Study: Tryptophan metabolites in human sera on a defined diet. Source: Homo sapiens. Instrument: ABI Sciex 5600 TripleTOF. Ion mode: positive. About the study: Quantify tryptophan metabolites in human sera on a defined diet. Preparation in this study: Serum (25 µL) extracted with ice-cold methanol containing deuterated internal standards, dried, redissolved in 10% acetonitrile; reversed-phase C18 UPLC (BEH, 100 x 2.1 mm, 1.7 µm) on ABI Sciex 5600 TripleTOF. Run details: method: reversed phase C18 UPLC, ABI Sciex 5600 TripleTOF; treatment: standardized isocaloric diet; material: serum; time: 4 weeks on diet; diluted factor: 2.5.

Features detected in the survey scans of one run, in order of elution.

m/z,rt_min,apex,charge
107.059,5.94,7.0e1,-
149.073,5.98,7.1e1,-
157.101,6.02,2.8e2,-
197.100,6.02,2.4e2,-
111.090,6.02,1.5e2,-
83.092,6.02,1.1e2,-
211.121,6.02,9.6e1,-
167.091,6.02,8.1e1,-
134.085,6.02,6.5e1,-
212.149,6.06,4.1e2,-
119.097,6.06,1.5e2,-
258.915,6.06,1.2e2,-
104.079,6.06,8.2e1,-
197.139,6.10,5.2e2,-
179.125,6.10,3.2e2,-
196.118,6.10,2.9e2,-
151.091,6.10,2.5e2,-
67.059,6.10,1.9e2,-
151.126,6.10,1.9e2,-
137.109,6.14,2.7e2,-
191.127,6.14,1.7e2,-
135.129,6.14,1.6e2,-
185.136,6.14,1.5e2,-
224.096,6.14,1.5e2,-
116.984,6.14,1.4e2,-
136.125,6.14,1.3e2,-
124.049,6.14,1.1e2,-
127.124,6.14,1.1e2,-
188.113,6.14,7.5e1,-
116.939,6.14,5.9e1,-
186.241,6.17,9.2e2,-
178.106,6.17,8.1e2,-
125.071,6.17,7.8e2,-
289.185,6.17,4.4e2,-
55.937,6.17,3.2e2,-
225.139,6.17,3.0e2,-
223.121,6.17,2.3e2,-
84.003,6.17,1.9e2,-
383.340,6.17,1.4e2,-
141.103,6.17,1.1e2,-
